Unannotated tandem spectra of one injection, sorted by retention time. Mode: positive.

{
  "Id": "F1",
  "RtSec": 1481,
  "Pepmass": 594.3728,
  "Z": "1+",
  "MZ": [338.1218, 339.9941, 341.2621, 392.3032, 440.3687, 453.3556, 464.3969, 482.3361, 575.6370, 576.5031],
  "i": [13, 24, 75, 13, 7, 11, 15, 100, 17, 31]
}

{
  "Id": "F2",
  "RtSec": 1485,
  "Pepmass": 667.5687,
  "MZ": [327.0448, 347.0983, 388.4365, 430.2144, 493.4362, 502.2767, 526.3591, 587.4357, 607.3665, 650.4451],
  "i": [39, 39, 37, 38, 41, 50, 100, 51, 48, 40]
}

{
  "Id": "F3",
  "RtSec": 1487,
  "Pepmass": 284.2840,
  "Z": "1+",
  "MZ": [151.0721, 165.1321, 199.2077, 214.0947, 228.1840, 247.1833, 248.1719, 249.1910, 266.2257, 267.2158],
  "i": [2, 3, 2, 3, 2, 6, 6, 55, 11, 100]
}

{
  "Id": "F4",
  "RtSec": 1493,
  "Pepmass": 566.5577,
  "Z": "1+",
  "MZ": [340.0042, 341.3835, 342.2944, 422.2895, 425.3398, 469.3553, 523.3372, 536.6023, 548.3472, 549.4193],
  "i": [20, 14, 16, 12, 100, 19, 12, 18, 48, 35]
}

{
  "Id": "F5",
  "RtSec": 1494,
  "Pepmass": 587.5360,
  "MZ": [297.2263, 392.3606, 447.3620, 471.2978, 489.3723, 490.3519, 531.4119, 545.3624, 569.5240, 570.4817],
  "i": [11, 74, 26, 15, 100, 21, 96, 37, 66, 40]
}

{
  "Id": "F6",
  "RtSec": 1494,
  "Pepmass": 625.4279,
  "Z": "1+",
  "MZ": [184.0728, 210.2400, 211.0940, 219.1719, 341.3031, 342.2992, 484.4090, 527.3753, 551.0391, 578.4723],
  "i": [49, 35, 40, 86, 49, 35, 40, 69, 35, 100]
}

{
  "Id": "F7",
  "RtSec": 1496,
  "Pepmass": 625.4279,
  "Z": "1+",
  "MZ": [314.3087, 339.2646, 341.2437, 357.0194, 383.3343, 395.3483, 491.9491, 521.0130, 541.3449, 543.1751],
  "i": [22, 100, 46, 21, 33, 19, 26, 66, 67, 35]
}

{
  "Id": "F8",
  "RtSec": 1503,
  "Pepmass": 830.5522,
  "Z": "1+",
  "MZ": [183.9599, 478.3889, 496.3621, 611.4813, 629.5625, 644.4152, 672.3458, 673.3524, 794.5433, 812.5386],
  "i": [28, 2, 3, 2, 3, 3, 17, 3, 43, 100]
}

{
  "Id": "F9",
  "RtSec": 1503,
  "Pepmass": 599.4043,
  "MZ": [150.1909, 210.1848, 219.1734, 220.1769, 221.1801, 230.8354, 275.1239, 313.2746, 344.2009, 353.1838],
  "i": [2, 5, 87, 100, 39, 2, 2, 5, 5, 3]
}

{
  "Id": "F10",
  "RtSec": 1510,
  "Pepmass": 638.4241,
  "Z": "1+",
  "MZ": [194.0214, 298.0833, 354.1876, 372.1192, 393.0848, 394.0892, 525.1773, 526.1817, 581.2388, 582.2428],
  "i": [8, 6, 7, 8, 10, 7, 12, 36, 14, 100]
}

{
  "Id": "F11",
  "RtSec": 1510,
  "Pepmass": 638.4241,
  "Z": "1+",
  "MZ": [298.1404, 372.0471, 394.1761, 514.5770, 526.2664, 540.2338, 558.5839, 581.2516, 582.2570, 583.1762],
  "i": [2, 10, 1, 2, 4, 2, 5, 16, 100, 3]
}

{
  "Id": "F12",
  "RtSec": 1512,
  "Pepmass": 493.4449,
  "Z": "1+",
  "MZ": [275.2912, 283.2097, 284.2909, 299.3511, 385.3224, 389.2742, 421.3589, 449.3506, 451.3581, 475.3839],
  "i": [6, 14, 7, 9, 14, 5, 100, 13, 5, 29]
}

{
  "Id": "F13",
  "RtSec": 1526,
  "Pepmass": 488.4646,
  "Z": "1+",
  "MZ": [145.9975, 176.9919, 195.0021, 232.2266, 302.3058, 365.3014, 427.2563, 445.2676, 488.4663],
  "i": [1, 6, 1, 1, 1, 1, 1, 33, 100]
}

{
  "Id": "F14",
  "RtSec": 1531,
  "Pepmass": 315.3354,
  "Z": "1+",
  "MZ": [175.0206, 187.1302, 191.0575, 231.2869, 241.1615, 255.1908, 259.2256, 269.1019, 297.1915, 298.1232],
  "i": [9, 16, 8, 10, 16, 8, 8, 22, 100, 9]
}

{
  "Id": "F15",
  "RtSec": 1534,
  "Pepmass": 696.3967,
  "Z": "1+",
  "MZ": [191.1193, 321.3723, 490.3367, 492.3530, 504.5042, 507.3130, 640.4391, 653.5060, 678.5634, 679.4584],
  "i": [16, 15, 31, 15, 11, 10, 29, 10, 100, 14]
}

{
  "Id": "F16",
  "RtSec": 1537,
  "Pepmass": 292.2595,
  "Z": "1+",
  "MZ": [194.1212, 221.9597, 229.2194, 234.1539, 236.2562, 252.0098, 257.2305, 273.2449, 274.1919, 275.2000],
  "i": [12, 18, 17, 11, 10, 9, 34, 12, 95, 100]
}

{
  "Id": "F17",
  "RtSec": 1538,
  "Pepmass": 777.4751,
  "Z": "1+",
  "MZ": [321.2487, 377.1600, 422.3611, 589.4099, 602.3350, 640.4375, 695.2223, 696.4796, 697.4830, 759.5192],
  "i": [8, 11, 10, 8, 7, 7, 6, 100, 10, 15]
}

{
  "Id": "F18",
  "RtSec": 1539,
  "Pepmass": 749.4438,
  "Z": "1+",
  "MZ": [605.6698, 650.7079, 651.6581, 687.8806, 688.7075, 695.9543, 696.6345, 730.5369, 731.5352, 740.0957],
  "i": [18, 100, 67, 11, 12, 9, 14, 25, 13, 29]
}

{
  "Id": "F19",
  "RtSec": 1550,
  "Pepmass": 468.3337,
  "MZ": [294.3145, 295.3182, 296.3214, 312.3251, 313.3283, 314.3317, 393.2951, 394.2971, 450.3232, 468.3338],
  "i": [53, 36, 100, 22, 17, 53, 4, 17, 52, 55]
}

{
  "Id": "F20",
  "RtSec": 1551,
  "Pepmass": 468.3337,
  "MZ": [312.3201, 313.3238, 314.3306, 394.3452, 423.3578, 425.3113, 448.3497, 449.3736, 450.3378],
  "i": [7, 7, 16, 1, 1, 4, 4, 10, 100]
}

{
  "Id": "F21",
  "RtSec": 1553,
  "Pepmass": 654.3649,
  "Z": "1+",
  "MZ": [301.2258, 341.2742, 390.2648, 567.2233, 573.2071, 574.2934, 593.3557, 609.5117, 611.3766, 636.4847],
  "i": [26, 33, 27, 31, 40, 23, 54, 25, 28, 100]
}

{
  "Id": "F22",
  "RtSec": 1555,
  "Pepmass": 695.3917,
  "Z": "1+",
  "MZ": [341.3062, 426.0978, 503.3215, 506.5498, 508.3691, 514.3589, 596.6689, 637.3611, 664.4733, 677.4726],
  "i": [60, 52, 50, 89, 56, 49, 100, 100, 63, 91]
}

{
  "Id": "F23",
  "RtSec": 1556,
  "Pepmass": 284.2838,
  "MZ": [128.1343, 164.2073, 165.1648, 171.1754, 247.2498, 248.1948, 249.2088, 266.2151, 267.2171, 284.2833],
  "i": [3, 3, 3, 4, 7, 39, 48, 68, 100, 11]
}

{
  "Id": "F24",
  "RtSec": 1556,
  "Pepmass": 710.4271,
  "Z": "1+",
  "MZ": [121.0644, 171.1161, 184.0729, 189.1267, 353.1864, 525.2166, 569.4186, 581.2768, 637.3397, 710.4308],
  "i": [3, 5, 5, 6, 21, 5, 10, 41, 100, 11]
}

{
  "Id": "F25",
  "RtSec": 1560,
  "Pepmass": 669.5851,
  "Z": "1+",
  "MZ": [339.3377, 341.2473, 407.2705, 565.2789, 610.3777, 613.3975, 625.6218, 639.3685, 651.3644, 652.4775],
  "i": [36, 43, 47, 39, 61, 100, 92, 33, 53, 46]
}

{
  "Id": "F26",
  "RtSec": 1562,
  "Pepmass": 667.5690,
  "MZ": [341.1696, 383.0262, 384.2673, 397.2154, 545.6517, 594.2043, 623.5374, 625.1231, 649.3695, 650.5259],
  "i": [52, 57, 71, 57, 52, 57, 50, 43, 87, 100]
}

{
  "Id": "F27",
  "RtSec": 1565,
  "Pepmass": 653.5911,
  "MZ": [284.8808, 298.3143, 316.2491, 387.1463, 510.2989, 534.3032, 595.5034, 597.2636, 611.4358, 635.3800],
  "i": [51, 44, 100, 36, 45, 31, 28, 50, 39, 58]
}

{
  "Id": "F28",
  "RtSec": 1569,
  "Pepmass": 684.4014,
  "MZ": [354.1891, 355.0688, 355.1927, 359.0273, 429.0875, 543.4023, 582.2811, 583.2842, 638.3432, 639.3458],
  "i": [5, 4, 4, 6, 6, 22, 6, 20, 11, 100]
}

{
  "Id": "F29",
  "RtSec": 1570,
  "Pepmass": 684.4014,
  "MZ": [369.3657, 429.1281, 459.3802, 486.4505, 543.4267, 625.4378, 626.8035, 627.4376, 639.6320, 666.3837],
  "i": [15, 27, 15, 14, 100, 39, 17, 19, 21, 41]
}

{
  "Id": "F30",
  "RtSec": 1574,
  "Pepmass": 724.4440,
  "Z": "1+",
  "MZ": [333.1607, 625.5334, 626.4487, 637.3583, 639.2277, 666.4651, 670.6460, 681.4003, 705.5134, 706.5092],
  "i": [30, 79, 100, 38, 26, 19, 20, 34, 26, 59]
}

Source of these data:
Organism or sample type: Mus musculus
Instrument: LTQ Orbitrap Velos
Study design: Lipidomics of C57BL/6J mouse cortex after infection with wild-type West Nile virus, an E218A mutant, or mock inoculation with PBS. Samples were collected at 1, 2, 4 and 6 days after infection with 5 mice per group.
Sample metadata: method: LC-MS/MS lipidomics, positive mode, C18 150 mm; treatment: wild-type West Nile virus; extract: MPLEx chloroform/methanol, lipid phase; material: brain cortex; strain: C57BL/6J; time: 6 days
Project: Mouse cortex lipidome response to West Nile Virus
